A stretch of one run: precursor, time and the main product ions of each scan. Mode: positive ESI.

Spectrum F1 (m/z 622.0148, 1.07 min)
pk 267.9475 9 | pk 269.9420 11 | pk 287.9539 13 | pk 289.9453 21 | pk 291.9418 8 | pk 329.9641 9 | pk 331.9549 29 | pk 333.9536 11 | pk 351.9628 13 | pk 373.9707 13 | pk 393.9735 29 | pk 413.9737 22 | pk 415.9763 15 | pk 455.9871 26 | pk 457.9828 9 | pk 475.9904 22 | pk 477.9877 49 | pk 540.0042 100 | pk 541.0035 16 | pk 558.0144 36

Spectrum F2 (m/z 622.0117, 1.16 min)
pk 267.9514 8 | pk 269.9434 11 | pk 274.9399 12 | pk 287.9533 8 | pk 289.9529 15 | pk 311.9576 8 | pk 329.9656 10 | pk 331.9612 29 | pk 332.9497 9 | pk 349.9565 8 | pk 351.9690 15 | pk 373.9730 8 | pk 393.9783 34 | pk 413.9813 26 | pk 415.9789 19 | pk 455.9936 24 | pk 475.9958 34 | pk 477.9911 45 | pk 478.9846 9 | pk 540.0092 100 | pk 541.0115 18 | pk 558.0202 44 | pk 559.0148 8

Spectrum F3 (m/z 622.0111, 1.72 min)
pk 126.0004 9 | pk 245.9363 20 | pk 247.9364 12 | pk 248.9185 7 | pk 269.9446 10 | pk 274.9379 7 | pk 287.9525 17 | pk 288.9370 9 | pk 289.9446 22 | pk 290.9323 11 | pk 291.9376 9 | pk 309.9569 11 | pk 329.9620 10 | pk 331.9597 26 | pk 333.9503 14 | pk 351.9635 19 | pk 352.9410 7 | pk 353.9570 8 | pk 373.9743 10 | pk 393.9737 36 | pk 413.9813 19 | pk 415.9767 18 | pk 455.9887 20 | pk 475.9941 27 | pk 477.9885 39 | pk 540.0070 100 | pk 541.0090 17 | pk 558.0148 33

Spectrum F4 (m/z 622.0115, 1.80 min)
pk 244.1440 7 | pk 245.9414 6 | pk 269.9404 15 | pk 274.9348 10 | pk 285.9570 6 | pk 287.9527 7 | pk 289.9518 14 | pk 290.9324 14 | pk 291.9392 6 | pk 311.9566 11 | pk 329.9639 8 | pk 331.9570 14 | pk 333.9570 7 | pk 351.9609 13 | pk 353.9583 6 | pk 371.9720 6 | pk 373.9684 7 | pk 393.9749 22 | pk 413.9730 13 | pk 415.9781 24 | pk 455.9895 15 | pk 457.9896 8 | pk 475.9965 24 | pk 477.9866 37 | pk 478.9937 9 | pk 540.0083 100 | pk 541.0099 13 | pk 558.0149 33

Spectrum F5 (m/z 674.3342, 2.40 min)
pk 147.0854 9 | pk 171.1146 2 | pk 227.1096 5 | pk 233.1346 12 | pk 234.1388 2 | pk 244.1356 100 | pk 245.1375 11 | pk 261.1301 10 | pk 268.1699 5 | pk 407.1953 5 | pk 504.2470 8

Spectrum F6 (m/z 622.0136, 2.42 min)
pk 155.0897 8 | pk 189.0927 14 | pk 244.1376 15 | pk 245.9432 9 | pk 246.9259 8 | pk 267.9532 9 | pk 269.9454 13 | pk 287.9509 9 | pk 289.9489 18 | pk 290.9325 8 | pk 309.9557 8 | pk 329.9617 11 | pk 331.9574 23 | pk 341.1914 9 | pk 349.9684 8 | pk 351.9668 14 | pk 373.9701 9 | pk 393.9752 35 | pk 395.9697 8 | pk 413.9771 13 | pk 415.9769 11 | pk 455.9876 15 | pk 475.9952 28 | pk 477.9905 35 | pk 478.9947 7 | pk 540.0071 100 | pk 541.0060 11 | pk 558.0180 36

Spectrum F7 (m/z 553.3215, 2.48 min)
pk 130.0603 3 | pk 147.0858 12 | pk 169.1422 2 | pk 183.1569 8 | pk 197.1349 2 | pk 211.1519 25 | pk 212.1526 3 | pk 227.1106 4 | pk 244.1361 100 | pk 245.1386 14 | pk 292.2057 2 | pk 310.2173 3 | pk 343.2026 2

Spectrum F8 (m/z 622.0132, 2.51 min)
pk 129.1106 17 | pk 155.0942 12 | pk 171.0861 10 | pk 189.0966 11 | pk 226.1326 16 | pk 244.1440 12 | pk 267.9474 9 | pk 269.9466 16 | pk 274.9381 10 | pk 285.1615 9 | pk 289.9489 15 | pk 290.9335 11 | pk 309.9562 9 | pk 311.9495 10 | pk 331.9609 21 | pk 341.1848 9 | pk 349.9679 10 | pk 351.9694 16 | pk 371.9687 9 | pk 393.9732 43 | pk 413.9783 29 | pk 415.9769 16 | pk 455.9910 34 | pk 475.9980 26 | pk 477.9905 53 | pk 540.0107 100 | pk 541.0032 17 | pk 558.0248 26

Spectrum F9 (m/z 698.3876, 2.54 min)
pk 127.0940 4 | pk 143.1208 4 | pk 155.0900 7 | pk 183.1561 39 | pk 184.1612 4 | pk 187.1111 4 | pk 199.1118 7 | pk 211.1511 54 | pk 212.1504 5 | pk 215.1474 6 | pk 217.1246 53 | pk 226.1243 7 | pk 268.1685 18 | pk 269.1656 4 | pk 294.1841 23 | pk 300.1604 8 | pk 312.1957 100 | pk 313.2000 16 | pk 318.1674 44 | pk 319.1732 7 | pk 339.1985 4 | pk 365.2192 7 | pk 381.2500 4 | pk 383.2311 12 | pk 482.2997 6 | pk 510.2907 6 | pk 528.3035 19 | pk 529.3058 5

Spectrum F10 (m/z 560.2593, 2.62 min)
pk 120.0916 6 | pk 129.1109 3 | pk 141.1112 14 | pk 169.1057 21 | pk 171.0863 3 | pk 183.1522 2 | pk 217.1366 10 | pk 226.1345 2 | pk 227.1090 3 | pk 245.1200 100 | pk 246.1232 11 | pk 247.1201 3 | pk 298.1590 4 | pk 316.1727 5 | pk 392.1842 9

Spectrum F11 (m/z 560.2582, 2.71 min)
pk 115.0962 5 | pk 120.0915 8 | pk 127.0945 7 | pk 129.1114 7 | pk 141.1095 8 | pk 155.0916 6 | pk 169.1086 13 | pk 171.0875 9 | pk 183.1544 7 | pk 185.1736 18 | pk 189.0995 5 | pk 199.0838 5 | pk 213.1642 18 | pk 217.1276 14 | pk 219.1384 11 | pk 229.1294 6 | pk 244.1379 8 | pk 245.1219 100 | pk 246.1258 11 | pk 266.1598 5 | pk 298.1617 10 | pk 316.1653 6 | pk 392.1852 6

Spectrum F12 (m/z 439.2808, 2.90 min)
pk 98.0711 2 | pk 116.0814 3 | pk 126.0648 4 | pk 183.1561 34 | pk 184.1567 4 | pk 195.1205 3 | pk 211.1508 39 | pk 212.1523 4 | pk 229.1606 100 | pk 230.1639 16 | pk 324.2295 2 | pk 326.2117 76 | pk 327.2136 12

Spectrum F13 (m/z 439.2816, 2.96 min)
pk 98.0697 5 | pk 116.0808 3 | pk 126.0641 4 | pk 183.1568 25 | pk 184.1581 2 | pk 195.1201 3 | pk 211.1506 26 | pk 212.1542 5 | pk 229.1608 100 | pk 230.1639 16 | pk 326.2113 70 | pk 327.2142 14

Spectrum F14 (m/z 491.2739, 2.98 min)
pk 120.0917 5 | pk 136.0844 17 | pk 155.1168 3 | pk 171.0879 4 | pk 183.1538 6 | pk 229.1600 100 | pk 230.1635 17 | pk 235.1480 17 | pk 244.1347 10 | pk 245.1335 12 | pk 263.1436 4 | pk 426.2356 4

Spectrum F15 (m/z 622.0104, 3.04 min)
pk 171.0849 10 | pk 189.0950 11 | pk 197.1359 11 | pk 245.9447 9 | pk 263.1428 11 | pk 267.9484 7 | pk 269.9466 7 | pk 280.1688 9 | pk 287.9559 13 | pk 289.9502 11 | pk 290.9308 8 | pk 309.9566 8 | pk 329.9648 10 | pk 331.9568 19 | pk 349.9647 7 | pk 351.9658 11 | pk 353.9603 9 | pk 373.9659 8 | pk 393.9731 19 | pk 413.9782 14 | pk 415.9758 16 | pk 455.9868 18 | pk 475.9937 22 | pk 477.9898 40 | pk 478.9871 7 | pk 540.0068 100 | pk 541.0084 11 | pk 558.0193 26

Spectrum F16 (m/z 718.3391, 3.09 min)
pk 120.0885 7 | pk 126.0652 3 | pk 127.0961 3 | pk 143.0953 4 | pk 147.0863 6 | pk 171.0883 6 | pk 187.1033 2 | pk 189.0913 3 | pk 195.1207 3 | pk 203.1279 10 | pk 204.1269 3 | pk 217.1376 6 | pk 231.1207 15 | pk 244.1349 45 | pk 245.1359 14 | pk 254.1568 2 | pk 286.1422 3 | pk 314.1781 4 | pk 323.1718 3 | pk 324.1606 4 | pk 326.2032 4 | pk 341.1860 100 | pk 342.1865 13 | pk 360.1764 3 | pk 378.1858 4 | pk 404.1692 3 | pk 488.2463 6 | pk 489.2489 3

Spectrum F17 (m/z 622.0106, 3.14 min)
pk 120.0903 8 | pk 126.0014 9 | pk 189.0910 7 | pk 229.1535 9 | pk 248.9276 8 | pk 269.9424 10 | pk 274.9364 9 | pk 287.9462 6 | pk 289.9486 8 | pk 290.9353 8 | pk 301.1562 7 | pk 329.9650 7 | pk 331.9596 17 | pk 333.9540 6 | pk 351.9626 9 | pk 353.9550 7 | pk 362.1781 7 | pk 391.9865 6 | pk 393.9719 22 | pk 413.9756 22 | pk 415.9787 13 | pk 455.9858 17 | pk 457.9881 6 | pk 475.9945 26 | pk 477.9890 39 | pk 540.0054 100 | pk 541.0051 12 | pk 558.0166 34

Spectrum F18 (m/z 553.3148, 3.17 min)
pk 120.0926 4 | pk 187.1121 4 | pk 195.1195 5 | pk 200.1447 15 | pk 201.1336 7 | pk 211.1504 6 | pk 228.1402 6 | pk 229.1591 100 | pk 230.1644 18 | pk 244.1460 3 | pk 325.1911 4 | pk 326.2103 85 | pk 327.2100 15 | pk 360.1949 4

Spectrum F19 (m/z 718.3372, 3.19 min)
pk 120.0919 3 | pk 129.1097 3 | pk 147.0852 10 | pk 155.1241 3 | pk 169.1379 3 | pk 171.0901 2 | pk 189.0960 2 | pk 195.1204 3 | pk 197.1328 3 | pk 203.1284 10 | pk 204.1340 3 | pk 217.1382 8 | pk 227.1127 2 | pk 229.1570 2 | pk 231.1236 11 | pk 244.1355 55 | pk 245.1357 18 | pk 246.1386 3 | pk 324.1605 3 | pk 326.2033 3 | pk 341.1860 100 | pk 342.1883 18 | pk 343.1879 3 | pk 360.1755 3 | pk 404.1693 4 | pk 488.2473 4 | pk 489.2466 3

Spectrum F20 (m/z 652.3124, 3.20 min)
pk 129.1136 6 | pk 136.0847 12 | pk 155.0937 6 | pk 171.0840 10 | pk 183.1563 14 | pk 189.0986 7 | pk 211.1532 40 | pk 212.1467 7 | pk 226.1312 6 | pk 229.1585 9 | pk 233.1338 21 | pk 261.1295 13 | pk 279.1413 100 | pk 280.1433 21 | pk 284.1412 5 | pk 374.2144 9 | pk 442.2017 7

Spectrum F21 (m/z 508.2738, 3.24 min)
pk 120.0900 17 | pk 127.0943 10 | pk 129.1120 8 | pk 136.0852 56 | pk 137.0846 9 | pk 147.1199 11 | pk 155.0900 54 | pk 183.1568 35 | pk 217.1408 72 | pk 218.1404 14 | pk 226.1596 23 | pk 229.1610 100 | pk 230.1633 22 | pk 233.1348 28 | pk 240.1747 18 | pk 244.1721 86 | pk 245.1455 12 | pk 249.1647 18 | pk 252.1389 42 | pk 261.1300 21 | pk 304.7000 11 | pk 337.2281 80 | pk 338.2296 24 | pk 365.2228 48 | pk 366.2218 11 | pk 399.2014 9 | pk 408.1912 10 | pk 484.2950 11

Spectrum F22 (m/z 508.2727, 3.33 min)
pk 119.0586 8 | pk 120.0915 15 | pk 127.0970 10 | pk 129.1103 7 | pk 136.0847 42 | pk 147.1202 10 | pk 155.0895 45 | pk 183.1565 32 | pk 184.1586 6 | pk 217.1395 74 | pk 218.1429 8 | pk 226.1603 19 | pk 233.1335 25 | pk 240.1753 22 | pk 244.1718 99 | pk 245.1405 24 | pk 252.1393 42 | pk 261.1282 22 | pk 268.1667 8 | pk 302.1606 6 | pk 304.6951 9 | pk 337.2258 100 | pk 338.2284 18 | pk 365.2217 44 | pk 366.2252 9 | pk 399.2036 8 | pk 454.3021 8 | pk 484.2894 12

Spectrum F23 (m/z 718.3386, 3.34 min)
pk 120.0896 6 | pk 147.0841 3 | pk 171.0828 2 | pk 187.1180 3 | pk 189.0959 2 | pk 195.1169 2 | pk 197.1341 2 | pk 203.1289 9 | pk 217.1405 4 | pk 227.1109 3 | pk 231.1225 9 | pk 244.1344 36 | pk 245.1358 11 | pk 246.1310 3 | pk 256.1676 2 | pk 324.1625 2 | pk 326.2038 2 | pk 341.1857 100 | pk 342.1887 16 | pk 378.1852 2 | pk 404.1671 2 | pk 488.2496 6

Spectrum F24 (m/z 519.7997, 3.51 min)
pk 112.0965 17 | pk 116.0818 35 | pk 120.0915 16 | pk 127.0967 55 | pk 155.0899 100 | pk 169.1385 27 | pk 185.1725 77 | pk 186.1738 12 | pk 197.1150 22 | pk 213.1652 30 | pk 217.1391 34 | pk 226.1599 17 | pk 239.1589 16 | pk 240.1651 23 | pk 245.1348 18 | pk 254.1581 34 | pk 302.1549 26 | pk 313.6984 33 | pk 336.2068 37 | pk 342.2130 45 | pk 342.7127 17 | pk 353.2318 13 | pk 382.2543 20 | pk 393.2279 39 | pk 410.2540 60 | pk 411.2518 22 | pk 413.2313 13 | pk 467.2767 31

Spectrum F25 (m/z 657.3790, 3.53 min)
pk 126.0652 2 | pk 169.1407 2 | pk 171.1573 10 | pk 195.1202 3 | pk 197.1357 5 | pk 199.1526 14 | pk 263.1450 62 | pk 264.1476 10 | pk 296.2020 2 | pk 298.2195 3 | pk 360.1963 100 | pk 361.1996 23 | pk 362.1994 3 | pk 459.2588 2

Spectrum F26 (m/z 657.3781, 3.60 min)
pk 126.0638 2 | pk 171.1573 8 | pk 195.1189 3 | pk 197.1358 4 | pk 199.1509 11 | pk 263.1444 61 | pk 264.1476 10 | pk 296.2012 3 | pk 298.2155 3 | pk 324.1935 2 | pk 360.1960 100 | pk 361.1988 22 | pk 362.2011 2 | pk 459.2611 2

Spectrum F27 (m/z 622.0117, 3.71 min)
pk 120.0904 22 | pk 126.0005 9 | pk 189.0935 15 | pk 204.9801 7 | pk 233.1698 16 | pk 247.9400 7 | pk 261.1646 11 | pk 269.9428 11 | pk 287.9481 8 | pk 289.9462 12 | pk 290.9348 8 | pk 291.9416 11 | pk 311.9568 8 | pk 318.1827 21 | pk 319.1837 9 | pk 329.9614 7 | pk 331.9593 20 | pk 351.9619 16 | pk 353.9593 10 | pk 393.9702 40 | pk 413.9783 15 | pk 415.9766 15 | pk 455.9840 14 | pk 475.9937 29 | pk 477.9901 44 | pk 540.0067 100 | pk 541.0064 10 | pk 558.0189 32

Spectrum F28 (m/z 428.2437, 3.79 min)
pk 120.0908 7 | pk 153.1098 4 | pk 169.1406 26 | pk 170.1421 5 | pk 171.1225 22 | pk 181.1097 9 | pk 197.1359 44 | pk 198.1383 9 | pk 199.1165 37 | pk 200.1198 5 | pk 234.1656 4 | pk 236.1456 7 | pk 263.1443 45 | pk 264.1510 7 | pk 270.1852 5 | pk 279.1727 6 | pk 280.1721 23 | pk 296.2018 35 | pk 297.2034 6 | pk 298.1811 100 | pk 299.1812 14 | pk 308.1973 5 | pk 360.1953 7 | pk 369.2534 17 | pk 379.2401 5 | pk 395.2610 5 | pk 397.2478 57 | pk 398.2498 16

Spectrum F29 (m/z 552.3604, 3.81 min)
pk 126.0655 2 | pk 183.1562 28 | pk 184.1600 3 | pk 211.1517 46 | pk 212.1541 7 | pk 229.1612 100 | pk 230.1637 14 | pk 306.2244 4 | pk 324.2303 6 | pk 342.2449 4 | pk 439.2920 2

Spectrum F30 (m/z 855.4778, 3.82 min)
pk 169.1419 2 | pk 171.1221 2 | pk 197.1350 9 | pk 199.1183 5 | pk 263.1451 26 | pk 264.1474 4 | pk 280.1720 4 | pk 296.2036 10 | pk 298.1823 25 | pk 299.1827 3 | pk 360.1958 100 | pk 361.1992 23 | pk 369.2536 6 | pk 379.2393 2 | pk 395.2666 5 | pk 397.2475 46 | pk 398.2501 9 | pk 459.2625 5 | pk 468.3189 6 | pk 478.3026 5 | pk 496.3135 27 | pk 497.3176 6 | pk 593.3676 2

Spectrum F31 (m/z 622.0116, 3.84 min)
pk 120.0931 10 | pk 183.1554 8 | pk 189.0938 20 | pk 233.1684 15 | pk 245.9423 12 | pk 274.9376 9 | pk 287.9556 12 | pk 288.9382 8 | pk 289.9517 15 | pk 290.9368 12 | pk 291.9431 8 | pk 309.9560 8 | pk 311.9543 9 | pk 318.1848 16 | pk 331.9592 20 | pk 333.9539 7 | pk 351.9638 13 | pk 353.9618 9 | pk 393.9761 36 | pk 413.9794 19 | pk 415.9740 16 | pk 455.9913 22 | pk 457.9867 8 | pk 475.9942 25 | pk 477.9874 48 | pk 540.0090 100 | pk 541.0045 13 | pk 558.0189 47

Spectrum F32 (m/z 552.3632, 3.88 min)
pk 126.0639 2 | pk 183.1557 26 | pk 184.1575 3 | pk 211.1509 50 | pk 212.1531 5 | pk 229.1604 100 | pk 230.1634 16 | pk 306.2218 4 | pk 324.2314 7 | pk 342.2415 4

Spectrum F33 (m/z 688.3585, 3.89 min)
pk 112.0959 5 | pk 116.0795 13 | pk 127.0951 8 | pk 155.0894 15 | pk 169.1405 100 | pk 170.1432 12 | pk 197.1332 29 | pk 217.1385 6 | pk 241.0868 9 | pk 245.1324 6 | pk 255.1043 6 | pk 292.1331 5 | pk 302.1537 7 | pk 310.2088 9 | pk 336.2035 5 | pk 338.1367 87 | pk 339.1398 15 | pk 385.2228 5 | pk 391.1989 5 | pk 393.2243 5 | pk 409.2101 47 | pk 410.2302 11 | pk 437.2047 46 | pk 438.2099 9 | pk 550.2806 5 | pk 556.2870 6 | pk 573.3126 8 | pk 683.4006 5

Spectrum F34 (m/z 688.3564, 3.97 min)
pk 116.0824 10 | pk 155.0905 15 | pk 169.1412 100 | pk 170.1433 11 | pk 197.1321 26 | pk 217.1394 8 | pk 241.0879 8 | pk 255.1049 8 | pk 263.1449 6 | pk 282.2247 6 | pk 292.1360 6 | pk 302.1543 7 | pk 310.1441 8 | pk 310.2141 7 | pk 338.1372 98 | pk 339.1431 14 | pk 367.2329 7 | pk 385.2269 8 | pk 391.1988 4 | pk 393.2260 6 | pk 409.2103 58 | pk 410.2310 10 | pk 437.2042 54 | pk 438.2071 15 | pk 550.2830 5 | pk 573.3116 8 | pk 626.3856 5 | pk 683.4014 5

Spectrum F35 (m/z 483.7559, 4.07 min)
pk 140.0777 13 | pk 169.1409 66 | pk 170.1419 11 | pk 184.1466 6 | pk 195.1111 6 | pk 197.1339 58 | pk 198.1370 8 | pk 263.1434 100 | pk 264.1463 21 | pk 266.1189 7 | pk 268.2047 6 | pk 292.1328 18 | pk 294.1863 11 | pk 296.2009 59 | pk 297.2059 11 | pk 310.1427 24 | pk 311.1454 5 | pk 360.1961 35 | pk 361.1945 9 | pk 365.2540 7 | pk 367.2727 13 | pk 381.2148 22 | pk 382.2216 6 | pk 393.2505 14 | pk 395.2633 26 | pk 396.2641 8 | pk 409.2079 26 | pk 410.2114 7

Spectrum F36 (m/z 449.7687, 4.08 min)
pk 112.0963 15 | pk 120.0894 6 | pk 127.0968 7 | pk 142.1044 12 | pk 154.1068 5 | pk 155.0896 8 | pk 157.1140 9 | pk 169.1168 26 | pk 183.1544 13 | pk 197.1102 27 | pk 214.1348 23 | pk 217.1403 8 | pk 231.1755 5 | pk 245.1362 4 | pk 274.1566 4 | pk 294.1615 7 | pk 302.1542 5 | pk 311.1860 15 | pk 413.2303 27 | pk 414.2430 5 | pk 430.2566 100 | pk 431.2586 23 | pk 441.2286 9

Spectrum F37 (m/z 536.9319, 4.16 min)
pk 120.0921 15 | pk 129.1106 41 | pk 136.0843 16 | pk 166.0895 7 | pk 169.1396 18 | pk 195.1193 11 | pk 197.1351 14 | pk 209.0989 7 | pk 213.1340 8 | pk 215.1279 8 | pk 217.1384 31 | pk 226.1594 54 | pk 240.1402 23 | pk 241.1275 10 | pk 245.1340 17 | pk 263.1441 100 | pk 264.1482 12 | pk 278.2263 7 | pk 306.2210 37 | pk 307.2280 8 | pk 326.1767 15 | pk 355.1995 12 | pk 360.1977 10 | pk 361.2212 10 | pk 371.1851 12 | pk 372.1787 9 | pk 376.1759 7 | pk 389.1962 13

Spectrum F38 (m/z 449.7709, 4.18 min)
pk 112.0952 6 | pk 120.0895 7 | pk 155.0887 7 | pk 156.1022 9 | pk 157.1177 7 | pk 169.1161 26 | pk 183.1554 10 | pk 197.1115 16 | pk 214.1360 27 | pk 217.1395 11 | pk 231.1764 7 | pk 245.1294 6 | pk 294.1572 6 | pk 310.1960 5 | pk 311.1813 9 | pk 399.2026 6 | pk 413.2286 25 | pk 414.2361 11 | pk 430.2575 100 | pk 431.2565 17 | pk 441.2260 11

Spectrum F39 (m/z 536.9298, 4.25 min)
pk 120.0926 10 | pk 129.1117 37 | pk 166.0956 6 | pk 169.1418 24 | pk 195.1186 7 | pk 197.1338 15 | pk 209.1026 9 | pk 217.1387 44 | pk 226.1612 50 | pk 227.1586 9 | pk 233.1277 7 | pk 240.1405 26 | pk 241.1255 13 | pk 245.1353 27 | pk 247.1510 8 | pk 258.1512 13 | pk 261.1207 9 | pk 263.1438 100 | pk 264.1493 21 | pk 306.2253 7 | pk 309.1993 6 | pk 326.1743 13 | pk 355.1980 10 | pk 360.1969 7 | pk 371.1882 19 | pk 376.1734 9 | pk 389.1961 16 | pk 486.2451 7

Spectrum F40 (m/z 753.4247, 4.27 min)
pk 183.1565 4 | pk 195.1182 3 | pk 197.1337 3 | pk 211.1508 5 | pk 263.1443 58 | pk 264.1487 9 | pk 296.2022 3 | pk 308.2018 6 | pk 360.1952 100 | pk 361.1976 22 | pk 362.2018 3 | pk 391.2358 2 | pk 409.2414 4 | pk 537.3044 4 | pk 638.3513 5 | pk 751.4352 3

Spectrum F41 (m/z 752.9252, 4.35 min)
pk 169.1405 2 | pk 183.1574 3 | pk 195.1199 3 | pk 197.1348 3 | pk 211.1511 6 | pk 263.1452 52 | pk 264.1464 9 | pk 296.2000 3 | pk 308.2029 4 | pk 360.1949 100 | pk 361.1987 19 | pk 362.2010 2 | pk 391.2349 2 | pk 409.2451 3 | pk 638.3525 3

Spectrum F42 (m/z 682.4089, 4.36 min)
pk 155.0897 24 | pk 169.1415 18 | pk 183.1556 62 | pk 185.1723 85 | pk 211.1516 68 | pk 213.1651 68 | pk 231.1772 95 | pk 270.1855 21 | pk 324.2307 17 | pk 336.2045 15 | pk 376.2198 24 | pk 393.2247 14 | pk 398.7511 17 | pk 404.7284 100 | pk 405.2302 36 | pk 405.7339 15 | pk 441.3081 17 | pk 447.2720 26 | pk 448.2825 26 | pk 448.7783 20 | pk 461.2725 43 | pk 461.7686 37 | pk 462.2766 49 | pk 462.7816 17 | pk 496.8065 31 | pk 510.8062 75 | pk 511.3073 42 | pk 511.8105 14

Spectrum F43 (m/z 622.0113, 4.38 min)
pk 126.0000 7 | pk 245.9472 6 | pk 247.9374 9 | pk 248.9177 6 | pk 267.9496 8 | pk 269.9425 8 | pk 274.9389 7 | pk 285.9626 5 | pk 289.9475 16 | pk 290.9346 8 | pk 309.9561 7 | pk 329.9651 7 | pk 331.9540 19 | pk 351.9618 15 | pk 373.9647 8 | pk 393.9746 25 | pk 413.9767 20 | pk 415.9739 12 | pk 435.9812 5 | pk 455.9883 27 | pk 475.9910 25 | pk 477.9874 28 | pk 478.9869 5 | pk 540.0068 100 | pk 541.0074 10 | pk 558.0193 31

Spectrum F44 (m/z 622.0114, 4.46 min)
pk 126.0012 7 | pk 129.1107 7 | pk 245.9477 6 | pk 247.9413 6 | pk 269.9402 8 | pk 287.9517 15 | pk 289.9493 13 | pk 290.9352 11 | pk 291.9450 7 | pk 311.9540 7 | pk 329.9615 6 | pk 331.9599 24 | pk 349.9650 6 | pk 351.9602 13 | pk 353.9525 6 | pk 373.9635 6 | pk 393.9740 29 | pk 413.9785 20 | pk 415.9770 12 | pk 416.9652 7 | pk 455.9878 15 | pk 457.9875 7 | pk 475.9925 34 | pk 477.9909 42 | pk 478.9882 7 | pk 540.0046 100 | pk 541.0068 14 | pk 558.0173 28

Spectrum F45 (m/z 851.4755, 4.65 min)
pk 169.1406 59 | pk 170.1423 7 | pk 183.1562 26 | pk 197.1340 14 | pk 211.1504 37 | pk 231.1763 52 | pk 310.2141 8 | pk 324.2313 19 | pk 338.1373 60 | pk 339.1403 11 | pk 367.2372 8 | pk 409.2100 55 | pk 410.2160 16 | pk 437.2045 100 | pk 438.2064 22 | pk 441.3074 25 | pk 461.2691 10 | pk 496.8085 7 | pk 510.8021 7 | pk 517.8114 7 | pk 550.2874 25 | pk 551.2888 8 | pk 607.3069 11 | pk 615.8724 7 | pk 616.8511 7 | pk 630.8406 7 | pk 683.3998 7 | pk 711.3977 7

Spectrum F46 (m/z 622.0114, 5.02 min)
pk 245.9460 8 | pk 267.9463 7 | pk 269.9435 15 | pk 287.9503 7 | pk 289.9483 22 | pk 290.9371 10 | pk 309.9571 8 | pk 311.9543 7 | pk 329.9595 8 | pk 331.9561 21 | pk 332.9478 6 | pk 351.9648 9 | pk 353.9592 7 | pk 371.9643 7 | pk 391.9761 7 | pk 393.9727 27 | pk 413.9796 22 | pk 415.9754 19 | pk 455.9913 18 | pk 457.9834 6 | pk 475.9941 22 | pk 477.9883 42 | pk 540.0096 100 | pk 541.0091 10 | pk 558.0128 39

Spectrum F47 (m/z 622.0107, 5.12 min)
pk 247.9353 7 | pk 269.9435 16 | pk 274.9333 7 | pk 287.9545 10 | pk 289.9486 19 | pk 290.9341 8 | pk 311.9527 7 | pk 329.9619 8 | pk 331.9586 22 | pk 333.9518 6 | pk 349.9612 7 | pk 351.9643 10 | pk 352.9454 8 | pk 353.9543 9 | pk 373.9699 8 | pk 393.9718 25 | pk 413.9784 16 | pk 415.9724 14 | pk 455.9824 18 | pk 457.9828 9 | pk 475.9935 28 | pk 477.9860 36 | pk 478.9856 7 | pk 540.0038 100 | pk 541.0059 13 | pk 558.0121 25

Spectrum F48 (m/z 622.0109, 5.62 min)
pk 245.9412 7 | pk 247.9404 7 | pk 267.9477 7 | pk 287.9523 12 | pk 289.9465 13 | pk 290.9368 9 | pk 311.9487 7 | pk 331.9572 16 | pk 351.9626 15 | pk 353.9586 10 | pk 373.9693 10 | pk 393.9719 32 | pk 395.9743 7 | pk 413.9764 19 | pk 415.9742 19 | pk 455.9853 19 | pk 475.9932 18 | pk 477.9883 45 | pk 540.0068 100 | pk 541.0067 14 | pk 558.0167 27 | pk 559.0267 9

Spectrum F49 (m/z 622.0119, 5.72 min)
pk 247.9391 13 | pk 267.9459 6 | pk 269.9423 7 | pk 274.9407 7 | pk 287.9576 16 | pk 289.9537 16 | pk 290.9261 7 | pk 309.9554 9 | pk 329.9622 9 | pk 331.9600 20 | pk 349.9731 7 | pk 351.9663 13 | pk 373.9653 6 | pk 391.9752 8 | pk 393.9734 25 | pk 395.9708 6 | pk 413.9753 20 | pk 415.9742 17 | pk 455.9892 25 | pk 475.9914 21 | pk 477.9900 40 | pk 540.0070 100 | pk 541.0098 13 | pk 558.0134 21

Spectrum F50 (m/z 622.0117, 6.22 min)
pk 245.9400 10 | pk 269.9442 13 | pk 274.9346 9 | pk 287.9541 10 | pk 289.9471 24 | pk 290.9302 11 | pk 291.9486 10 | pk 309.9556 9 | pk 311.9521 14 | pk 329.9625 15 | pk 331.9562 23 | pk 349.9647 10 | pk 351.9597 16 | pk 353.9554 11 | pk 391.9770 14 | pk 393.9742 42 | pk 395.9624 10 | pk 411.9810 10 | pk 413.9784 33 | pk 415.9742 29 | pk 455.9890 27 | pk 457.9798 10 | pk 475.9948 29 | pk 477.9877 51 | pk 478.9857 11 | pk 540.0059 100 | pk 541.0167 17 | pk 558.0189 37

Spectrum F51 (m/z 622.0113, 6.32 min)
pk 245.9397 16 | pk 247.9360 9 | pk 269.9459 9 | pk 287.9557 12 | pk 289.9471 12 | pk 290.9304 18 | pk 291.9454 17 | pk 309.9543 12 | pk 331.9597 27 | pk 349.9680 9 | pk 351.9606 14 | pk 354.9471 9 | pk 373.9691 10 | pk 393.9765 37 | pk 411.9849 10 | pk 413.9788 29 | pk 414.9712 9 | pk 415.9723 24 | pk 455.9878 34 | pk 457.9822 12 | pk 475.9945 28 | pk 477.9867 56 | pk 478.9856 11 | pk 540.0052 100 | pk 541.0085 28 | pk 558.0201 30

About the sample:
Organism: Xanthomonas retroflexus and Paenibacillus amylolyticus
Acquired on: microTOF LC
Medium: 50% tryptic soy agar
Extract: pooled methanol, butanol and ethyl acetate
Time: 48 h
Treatment: co-culture interaction zone
Dataset: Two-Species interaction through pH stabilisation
